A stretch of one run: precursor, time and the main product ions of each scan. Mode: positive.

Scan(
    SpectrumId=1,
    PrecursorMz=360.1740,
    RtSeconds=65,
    mz=[105.0272, 163.0265, 163.0771, 164.0740, 275.0941, 318.9686, 331.1866, 356.2412],
    rel_int=[6, 6, 100, 38, 12, 7, 5, 6]
)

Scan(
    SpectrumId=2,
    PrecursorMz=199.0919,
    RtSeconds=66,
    mz=[105.0328, 137.0116, 157.1281, 157.9968, 162.9822, 174.9473, 181.0746, 197.0845, 199.0947],
    rel_int=[10, 17, 9, 15, 12, 4, 4, 9, 100]
)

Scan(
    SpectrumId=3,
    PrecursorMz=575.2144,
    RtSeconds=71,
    mz=[180.1651, 234.0769, 261.0661, 261.0897, 261.1142, 262.1114, 319.2129, 336.9514, 337.1060, 338.0824, 338.1092, 339.1028, 356.2247, 365.0713, 365.1328, 366.1006, 366.1365, 443.0963],
    rel_int=[5, 5, 7, 11, 39, 15, 7, 8, 76, 10, 23, 7, 7, 10, 100, 10, 44, 6]
)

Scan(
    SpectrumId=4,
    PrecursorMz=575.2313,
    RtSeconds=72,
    mz=[165.9313, 234.0718, 261.0755, 261.1055, 262.1231, 336.9693, 337.0482, 337.1035, 337.1812, 338.1053, 340.9779, 359.0716, 365.0418, 365.0715, 365.1311, 365.7249, 366.1243, 421.0873],
    rel_int=[7, 9, 8, 29, 6, 6, 25, 100, 8, 21, 6, 6, 11, 14, 89, 6, 28, 8]
)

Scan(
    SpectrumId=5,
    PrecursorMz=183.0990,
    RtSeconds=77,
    mz=[93.0601, 95.0855, 102.9381, 113.9584, 159.9649, 160.0233, 178.9857, 183.0983],
    rel_int=[5, 11, 5, 2, 18, 2, 7, 100]
)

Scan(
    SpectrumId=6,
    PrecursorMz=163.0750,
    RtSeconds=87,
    mz=[163.0423, 163.0748],
    rel_int=[48, 100]
)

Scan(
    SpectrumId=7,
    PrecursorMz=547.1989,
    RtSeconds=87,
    mz=[86.0444, 233.0115, 233.0824, 234.0780, 235.0968, 247.0225, 247.9374, 263.1187, 267.0531, 312.1976, 319.2243, 337.0342, 337.0979, 337.9685, 338.1077, 341.3556, 365.1302, 387.1581],
    rel_int=[3, 2, 28, 5, 4, 2, 3, 3, 4, 3, 4, 7, 100, 3, 22, 3, 3, 2]
)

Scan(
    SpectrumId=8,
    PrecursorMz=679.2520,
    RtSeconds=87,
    mz=[163.0632, 226.1078, 250.8599, 270.9774, 305.0687, 312.0553, 336.9605, 337.1038, 338.1061, 365.0520, 365.1330, 365.7364, 366.0701, 366.1358, 366.9994, 367.1508, 372.1797, 399.0796],
    rel_int=[2, 2, 3, 2, 3, 2, 2, 73, 9, 4, 100, 2, 3, 27, 2, 5, 2, 2]
)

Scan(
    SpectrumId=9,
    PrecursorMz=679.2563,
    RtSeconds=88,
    mz=[337.0061, 337.0299, 337.1050, 337.1672, 338.0548, 338.1079, 339.1167, 354.1348, 365.0613, 365.1348, 366.1405, 367.0544, 367.1283, 367.1587, 391.9977, 416.2503, 435.0687, 559.9536],
    rel_int=[3, 6, 58, 2, 1, 10, 3, 2, 5, 100, 17, 2, 2, 2, 2, 1, 1, 2]
)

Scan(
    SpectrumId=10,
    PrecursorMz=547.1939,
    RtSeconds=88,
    mz=[233.0498, 233.0786, 234.0542, 234.0787, 334.8670, 336.9663, 337.0422, 337.1045, 338.0428, 338.0811, 338.1093, 338.4098, 339.1078, 391.0423, 414.2476, 482.7569, 526.4789],
    rel_int=[12, 13, 3, 3, 1, 6, 9, 100, 3, 3, 7, 2, 2, 3, 3, 3, 4]
)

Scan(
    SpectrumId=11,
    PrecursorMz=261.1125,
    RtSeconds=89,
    mz=[242.0787, 243.0218],
    rel_int=[100, 70]
)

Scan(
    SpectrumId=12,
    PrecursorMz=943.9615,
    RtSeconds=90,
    mz=[163.0691, 252.1084, 511.0500, 520.9576, 537.0073, 545.9904, 559.8527, 655.9423, 715.0951, 729.1609, 812.9633, 902.0026, 932.9206],
    rel_int=[63, 100, 54, 81, 39, 78, 90, 19, 22, 51, 66, 53, 19]
)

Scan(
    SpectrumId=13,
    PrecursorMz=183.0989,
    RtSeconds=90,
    mz=[113.8964, 141.9599, 156.1387, 159.9692, 161.9615, 165.0930],
    rel_int=[21, 80, 57, 100, 68, 61]
)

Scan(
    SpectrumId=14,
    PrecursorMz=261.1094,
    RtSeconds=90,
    mz=[95.0456, 126.0949, 173.0807, 195.0546],
    rel_int=[100, 67, 76, 57]
)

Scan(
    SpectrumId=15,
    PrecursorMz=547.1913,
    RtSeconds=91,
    mz=[212.9723, 219.0691, 233.0695, 234.0883, 261.0674, 265.0692, 279.1194, 283.0078, 336.8008, 336.9967, 337.1012, 338.0511, 338.1011, 339.0997, 371.0573, 386.1598, 433.9660, 545.5974],
    rel_int=[3, 4, 13, 6, 3, 5, 3, 4, 4, 4, 100, 3, 17, 4, 4, 4, 3, 2]
)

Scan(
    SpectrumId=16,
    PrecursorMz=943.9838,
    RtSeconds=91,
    mz=[319.1980, 367.0803, 424.4475, 433.9412, 532.7869, 543.2193, 545.8087, 620.2017, 677.9950, 740.2896, 817.8932, 901.9724, 920.9909, 943.9870],
    rel_int=[5, 7, 24, 14, 9, 8, 6, 9, 6, 10, 3, 5, 7, 100]
)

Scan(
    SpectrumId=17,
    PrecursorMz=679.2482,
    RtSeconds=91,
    mz=[152.8545, 239.1211, 243.1051, 271.0701, 336.9849, 337.1094, 338.0132, 338.1109, 365.1339, 366.0818, 366.1400, 367.0402, 367.1509, 383.1087, 406.0222, 406.1590, 633.1396, 634.3916],
    rel_int=[2, 2, 3, 2, 2, 64, 2, 9, 100, 4, 21, 2, 4, 3, 2, 2, 2, 2]
)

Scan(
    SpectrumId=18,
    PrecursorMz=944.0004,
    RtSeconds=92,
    mz=[183.1037, 259.0427, 281.0924, 297.0511, 345.1335, 351.1400, 370.8822, 405.0225, 433.9471, 471.1546, 480.4946, 509.9017, 579.0847, 636.3391, 865.1229, 902.0090, 944.0004],
    rel_int=[6, 8, 10, 9, 12, 5, 11, 8, 5, 7, 9, 7, 7, 7, 8, 6, 100]
)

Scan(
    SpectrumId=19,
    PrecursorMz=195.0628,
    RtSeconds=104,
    mz=[137.0945, 176.1126, 195.0623],
    rel_int=[9, 6, 100]
)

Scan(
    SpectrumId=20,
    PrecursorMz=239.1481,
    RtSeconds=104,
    mz=[90.0682, 97.1045, 142.9449, 161.0992, 163.0757, 164.0630, 164.0829, 172.0820, 175.0692, 177.0206, 197.0178, 239.1512],
    rel_int=[20, 17, 6, 16, 59, 12, 38, 17, 5, 26, 14, 100]
)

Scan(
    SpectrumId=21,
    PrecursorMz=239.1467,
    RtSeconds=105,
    mz=[105.0296, 131.0644, 133.0802, 151.0834, 151.1008, 163.0533, 163.0756, 164.0140, 173.0878, 193.0717, 217.0682, 222.0447, 231.1024, 239.1467],
    rel_int=[41, 23, 52, 22, 21, 40, 48, 11, 27, 35, 21, 23, 29, 100]
)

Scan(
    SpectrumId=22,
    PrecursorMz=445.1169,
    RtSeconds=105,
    mz=[163.0673, 164.9767, 205.0687, 229.0421, 233.0826, 234.0578, 234.0786, 262.1174, 301.1245, 323.0641, 336.9809, 337.0699, 371.0786, 401.2635, 438.6989, 443.3042, 445.1108],
    rel_int=[5, 12, 5, 11, 43, 11, 15, 5, 6, 11, 10, 11, 8, 5, 10, 10, 100]
)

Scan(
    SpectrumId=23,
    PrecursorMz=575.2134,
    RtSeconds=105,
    mz=[225.0691, 233.0816, 261.1038, 293.0334, 307.9803, 336.9783, 337.0248, 337.1036, 337.9966, 338.1130, 365.0828, 365.1349, 366.1217, 366.1454, 367.1306, 399.9886, 422.1245, 454.8450],
    rel_int=[7, 8, 39, 8, 7, 11, 7, 75, 8, 24, 18, 100, 15, 16, 19, 7, 7, 10]
)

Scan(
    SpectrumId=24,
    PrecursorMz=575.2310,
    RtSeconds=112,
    mz=[111.0766, 195.0365, 222.0279, 233.0648, 235.0701, 261.1091, 275.0294, 275.0546, 275.0829, 291.0306, 331.0806, 336.9706, 337.1031, 338.0944, 365.1328, 366.0874, 366.1374, 367.1382],
    rel_int=[9, 10, 11, 9, 7, 54, 8, 10, 7, 8, 8, 12, 96, 21, 100, 11, 29, 9]
)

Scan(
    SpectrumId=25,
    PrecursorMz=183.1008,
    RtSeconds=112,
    mz=[97.0630, 97.9670, 99.0424, 121.0935, 125.0415, 125.0608, 137.0942, 141.9400, 141.9607, 151.0052, 152.0312, 159.9666, 165.0576, 165.0838, 171.9545, 177.9820],
    rel_int=[12, 26, 51, 18, 22, 13, 30, 30, 31, 21, 20, 100, 77, 43, 18, 24]
)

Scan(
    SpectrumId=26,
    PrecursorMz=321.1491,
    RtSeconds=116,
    mz=[229.0452, 303.0838, 303.1130, 305.0802, 319.0931, 319.1363, 321.1500],
    rel_int=[8, 19, 24, 18, 4, 21, 100]
)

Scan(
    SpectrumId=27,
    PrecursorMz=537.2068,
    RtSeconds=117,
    mz=[123.0468, 219.0703, 223.0862, 223.1087, 225.0675, 225.0922, 225.1137, 226.0245, 283.1164, 291.0482, 291.0925, 303.0871, 306.0889, 315.8833, 337.0211, 337.1029, 338.0138, 338.1087],
    rel_int=[3, 3, 3, 2, 3, 4, 13, 3, 3, 3, 3, 3, 3, 3, 4, 100, 3, 22]
)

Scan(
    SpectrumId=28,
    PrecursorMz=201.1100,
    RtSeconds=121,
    mz=[95.0843, 167.0689, 183.0584, 183.1154, 201.1085],
    rel_int=[6, 4, 6, 10, 100]
)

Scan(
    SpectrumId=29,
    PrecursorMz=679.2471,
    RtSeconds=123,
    mz=[103.0737, 243.0920, 254.9885, 319.1465, 337.0291, 337.1042, 338.1096, 363.2267, 365.0661, 365.1357, 366.0437, 366.1371, 367.1003, 367.1331, 436.9338, 467.1786, 498.1564, 513.1671],
    rel_int=[2, 2, 1, 2, 3, 45, 11, 1, 4, 100, 1, 23, 2, 5, 1, 2, 1, 1]
)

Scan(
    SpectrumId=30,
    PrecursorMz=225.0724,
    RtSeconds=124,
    mz=[151.0461, 167.0192, 178.0615, 179.1028, 207.0930, 209.1406, 215.0580, 217.0243, 225.0728],
    rel_int=[9, 10, 8, 10, 8, 7, 6, 4, 100]
)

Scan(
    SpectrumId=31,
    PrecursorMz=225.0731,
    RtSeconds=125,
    mz=[99.0462, 152.9712, 177.0546, 198.1214, 219.0482, 219.0600, 220.0640, 222.9373, 225.0730],
    rel_int=[10, 9, 10, 13, 6, 9, 14, 12, 100]
)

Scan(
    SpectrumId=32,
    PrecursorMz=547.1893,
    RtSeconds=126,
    mz=[172.1148, 181.0513, 233.0735, 234.0884, 236.0554, 263.0636, 286.1623, 323.1199, 337.0214, 337.1009, 337.9576, 338.1064, 339.1048, 339.1484, 356.2024, 365.1230, 384.1341, 418.1351],
    rel_int=[2, 2, 11, 3, 2, 3, 3, 2, 2, 100, 3, 16, 3, 3, 2, 4, 3, 2]
)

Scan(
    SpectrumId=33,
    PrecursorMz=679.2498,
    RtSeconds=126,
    mz=[97.8773, 135.0690, 139.9582, 163.0804, 185.0683, 243.0959, 327.0168, 336.9962, 337.1031, 338.1032, 364.8821, 365.0264, 365.1341, 366.1350, 367.0569, 367.1336, 368.6862, 531.1381],
    rel_int=[2, 1, 2, 1, 1, 1, 2, 1, 65, 11, 2, 3, 100, 19, 1, 5, 1, 1]
)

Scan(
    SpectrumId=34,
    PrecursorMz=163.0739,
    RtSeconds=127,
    mz=[105.0326, 163.0733],
    rel_int=[50, 100]
)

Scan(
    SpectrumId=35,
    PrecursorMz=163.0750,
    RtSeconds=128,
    mz=[105.0273, 106.0328, 163.0719],
    rel_int=[34, 20, 100]
)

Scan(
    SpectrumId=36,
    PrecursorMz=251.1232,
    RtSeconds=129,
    mz=[145.1098, 197.0835, 233.1619, 233.2343, 234.1535, 235.2032, 236.0729],
    rel_int=[100, 55, 76, 58, 59, 39, 56]
)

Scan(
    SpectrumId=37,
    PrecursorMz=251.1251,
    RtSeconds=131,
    mz=[121.0666, 207.1914, 210.0232, 212.9860, 217.0728, 221.0705, 227.0528, 233.1769, 235.0376, 249.1689, 251.1230],
    rel_int=[4, 2, 4, 4, 3, 4, 3, 3, 2, 4, 100]
)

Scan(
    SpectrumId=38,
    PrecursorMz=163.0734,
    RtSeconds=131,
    mz=[105.0379, 106.0390, 139.9814],
    rel_int=[100, 21, 100]
)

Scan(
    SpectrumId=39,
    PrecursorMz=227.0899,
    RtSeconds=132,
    mz=[107.0539, 113.0643, 164.0482, 167.0702, 171.9751, 177.0435, 178.0699, 181.0646, 181.1152, 183.0501, 195.0719, 199.0811, 209.1476, 211.1027, 219.0322, 225.0975],
    rel_int=[31, 16, 33, 100, 17, 13, 32, 24, 53, 35, 31, 9, 51, 21, 26, 33]
)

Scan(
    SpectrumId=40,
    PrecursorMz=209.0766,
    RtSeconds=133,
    mz=[105.0322, 128.0783, 137.0032, 143.9871, 149.0548, 162.1297, 163.1172, 167.1415, 175.0752, 177.0575, 190.1241, 191.0585, 192.0437, 193.0748, 194.0564, 205.0407, 209.0788],
    rel_int=[3, 1, 1, 2, 5, 2, 1, 1, 2, 3, 2, 2, 1, 2, 6, 1, 100]
)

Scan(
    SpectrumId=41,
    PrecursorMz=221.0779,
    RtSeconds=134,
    mz=[91.0471, 188.0322, 204.1384, 205.0511, 207.0601, 221.0744],
    rel_int=[10, 3, 10, 15, 6, 100]
)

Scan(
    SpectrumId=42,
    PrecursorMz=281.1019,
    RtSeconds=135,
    mz=[123.0851, 125.1013, 137.1207, 153.0461, 153.0981, 182.9851, 185.0807, 185.1557, 191.0701, 199.2087, 201.0022, 206.0401, 223.0530, 239.0595, 243.0599, 259.0706, 262.0272, 263.1641],
    rel_int=[52, 53, 61, 58, 67, 69, 88, 70, 53, 66, 62, 78, 100, 53, 58, 90, 55, 59]
)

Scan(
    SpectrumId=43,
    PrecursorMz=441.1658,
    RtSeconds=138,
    mz=[135.0806, 185.0760, 232.9977, 233.0779, 239.0861, 239.9946, 241.1426, 255.0490, 281.0683, 291.0579, 293.0675, 294.0975, 296.0722, 337.0626, 351.1260, 376.0862, 383.1874, 389.2370],
    rel_int=[16, 18, 15, 100, 13, 14, 14, 13, 13, 17, 13, 22, 16, 18, 13, 14, 15, 14]
)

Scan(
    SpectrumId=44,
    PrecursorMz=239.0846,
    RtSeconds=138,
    mz=[83.0860, 129.0748, 163.0770, 164.0749, 165.0655, 165.0802, 167.0645, 168.0748, 171.1006, 177.0041, 179.0832, 179.1067, 179.1312, 183.1007, 205.1199, 217.0405, 221.0784, 221.1911],
    rel_int=[34, 20, 100, 21, 15, 21, 25, 27, 21, 18, 18, 21, 18, 16, 15, 17, 61, 18]
)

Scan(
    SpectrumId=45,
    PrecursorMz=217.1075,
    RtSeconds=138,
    mz=[105.0236, 105.1058, 111.0347, 149.1402, 167.0681, 170.1497, 172.0806, 179.0085, 181.0668, 183.1307, 196.9861, 212.0417, 215.0140, 217.1051],
    rel_int=[20, 5, 24, 26, 10, 14, 15, 18, 16, 15, 26, 8, 38, 100]
)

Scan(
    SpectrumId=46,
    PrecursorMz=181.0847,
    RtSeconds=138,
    mz=[97.9692, 105.0700, 159.8843, 159.9700, 163.0625],
    rel_int=[34, 54, 21, 86, 100]
)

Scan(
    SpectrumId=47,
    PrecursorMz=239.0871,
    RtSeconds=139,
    mz=[105.0202, 105.0323, 117.0905, 122.0695, 133.0836, 161.0683, 163.0710, 164.0790, 175.0986, 181.0560, 199.0451, 203.8196, 220.0985, 221.0711, 221.1139, 221.1914, 222.1301, 239.0905],
    rel_int=[8, 12, 8, 8, 12, 9, 23, 17, 6, 11, 6, 5, 11, 8, 13, 9, 7, 100]
)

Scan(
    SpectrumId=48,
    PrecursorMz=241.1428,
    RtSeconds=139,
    mz=[91.0579, 151.0555, 164.0768, 177.0368, 181.0282, 181.0648, 181.1274, 191.1109, 195.0787, 195.0911, 195.1271, 199.0511, 200.1441, 223.1279, 224.1330, 225.1555, 235.0762, 237.1115],
    rel_int=[100, 57, 51, 65, 69, 42, 58, 47, 70, 68, 49, 48, 34, 62, 57, 48, 44, 60]
)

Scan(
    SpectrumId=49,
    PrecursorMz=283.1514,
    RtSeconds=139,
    mz=[111.0849, 121.0257, 121.1039, 151.1557, 153.1195, 164.1432, 181.1986, 205.1904, 205.9270, 247.1304, 248.2468, 257.0405, 265.1390, 265.2473, 266.1327, 267.1388, 267.1572, 281.1432],
    rel_int=[83, 80, 74, 61, 58, 61, 64, 67, 67, 73, 91, 87, 94, 61, 65, 63, 100, 60]
)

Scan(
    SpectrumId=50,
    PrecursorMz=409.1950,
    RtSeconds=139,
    mz=[105.0361, 108.0272, 189.1107, 211.0211, 213.0466, 221.0300, 223.0951, 240.0861, 243.0488, 249.0401, 263.1334, 333.0881, 337.1917, 357.2427, 377.2251, 391.1877, 407.1965, 409.1914],
    rel_int=[13, 10, 11, 10, 11, 12, 16, 9, 12, 11, 8, 15, 9, 9, 19, 17, 42, 100]
)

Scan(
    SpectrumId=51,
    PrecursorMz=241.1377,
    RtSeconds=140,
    mz=[105.0387, 106.0446, 109.0707, 121.0951, 159.0759, 164.0798, 167.0948, 181.0474, 200.2030, 208.0833, 225.0706],
    rel_int=[34, 33, 54, 100, 48, 32, 47, 34, 38, 27, 58]
)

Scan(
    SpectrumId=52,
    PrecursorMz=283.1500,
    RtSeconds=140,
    mz=[119.0855, 125.1312, 129.0230, 131.0863, 137.0780, 139.1118, 153.1185, 163.0858, 185.1482, 225.2217, 235.1052, 247.1079, 262.0657, 263.2390, 265.0950, 265.1466, 281.1332, 283.1536],
    rel_int=[10, 8, 12, 12, 8, 8, 13, 11, 15, 8, 8, 8, 8, 8, 11, 11, 11, 100]
)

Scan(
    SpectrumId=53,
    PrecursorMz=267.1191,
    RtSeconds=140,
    mz=[95.0466, 127.0628, 174.0991, 182.0417, 184.0763, 185.1313, 193.0912, 202.9458, 204.0569, 205.1623, 207.1152, 234.0496, 249.0665, 249.1224, 261.0452, 265.1440, 265.2600, 267.1152],
    rel_int=[12, 6, 9, 8, 10, 9, 10, 12, 9, 12, 11, 8, 18, 20, 6, 7, 9, 100]
)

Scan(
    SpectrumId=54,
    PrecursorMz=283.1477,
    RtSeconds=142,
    mz=[85.0867, 135.1195, 139.1122, 150.0958, 150.1383, 151.1500, 153.0869, 165.1555, 193.0836, 197.1547, 233.0722, 243.0155, 249.1497, 259.0210, 265.1396, 266.1615, 277.0054, 281.1246],
    rel_int=[69, 62, 54, 66, 58, 68, 73, 65, 60, 80, 65, 55, 100, 72, 97, 70, 68, 97]
)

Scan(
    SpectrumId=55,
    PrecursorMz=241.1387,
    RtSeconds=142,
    mz=[97.0341, 97.0663, 107.0447, 141.0900, 143.1091, 151.0376, 167.0627, 167.1059, 174.9484, 181.1253, 196.0944, 205.1272, 207.1207, 215.0430, 224.0785, 225.0977, 235.0455, 241.1395],
    rel_int=[10, 11, 10, 11, 13, 10, 10, 14, 11, 11, 14, 9, 10, 11, 11, 9, 12, 100]
)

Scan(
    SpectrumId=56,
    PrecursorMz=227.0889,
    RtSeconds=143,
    mz=[123.0436, 149.0599, 151.0710, 153.0919, 155.0696, 163.9421, 173.0776, 175.0792, 179.0715, 181.0192, 181.0469, 182.0336, 193.1188, 209.0277, 209.0626, 209.0832, 211.0844, 227.0868],
    rel_int=[6, 7, 8, 6, 17, 6, 6, 6, 6, 7, 33, 5, 6, 6, 5, 11, 5, 100]
)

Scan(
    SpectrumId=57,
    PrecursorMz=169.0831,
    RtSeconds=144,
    mz=[81.0693, 95.0852, 123.0457, 123.0799, 124.0884, 133.0784, 141.0916, 151.0769, 163.1129, 169.0806],
    rel_int=[36, 26, 16, 100, 10, 14, 13, 33, 9, 64]
)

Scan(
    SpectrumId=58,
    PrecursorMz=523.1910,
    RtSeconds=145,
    mz=[144.8250, 181.0490, 209.0803, 220.0781, 233.0688, 241.9114, 251.1238, 266.1927, 272.0616, 283.1110, 337.0245, 337.0542, 337.1018, 338.1023, 339.1017, 365.1347, 368.4278, 503.2065],
    rel_int=[5, 4, 9, 4, 4, 4, 5, 5, 5, 6, 9, 13, 100, 15, 10, 7, 4, 4]
)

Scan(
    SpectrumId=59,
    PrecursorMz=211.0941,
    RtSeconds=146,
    mz=[95.0472, 105.0258, 105.0811, 121.0621, 149.0159, 149.0302, 149.0600, 150.0623, 167.0567, 169.0168, 177.0895, 192.1161, 192.1384, 193.0697, 195.1037, 211.0902],
    rel_int=[12, 35, 5, 8, 10, 21, 100, 10, 23, 7, 8, 6, 9, 9, 8, 70]
)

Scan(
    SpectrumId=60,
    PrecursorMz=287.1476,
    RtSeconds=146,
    mz=[86.0953, 105.0625, 107.0701, 161.9940, 163.0789, 167.0268, 167.0675, 195.0659, 195.0981, 211.0494, 211.0899, 212.9990, 213.1041, 214.1097, 224.0615, 235.1062, 236.0237, 285.1509],
    rel_int=[14, 11, 16, 21, 28, 11, 100, 11, 37, 15, 16, 14, 97, 13, 11, 16, 11, 14]
)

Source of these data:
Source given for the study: environmental samples
MS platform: maXis
This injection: method: reverse phase C18, positive ESI, maXis II; treatment: cadaver decomposition; material: soil swab near human cadaver; setting: semi-arid steppe facility
Dataset: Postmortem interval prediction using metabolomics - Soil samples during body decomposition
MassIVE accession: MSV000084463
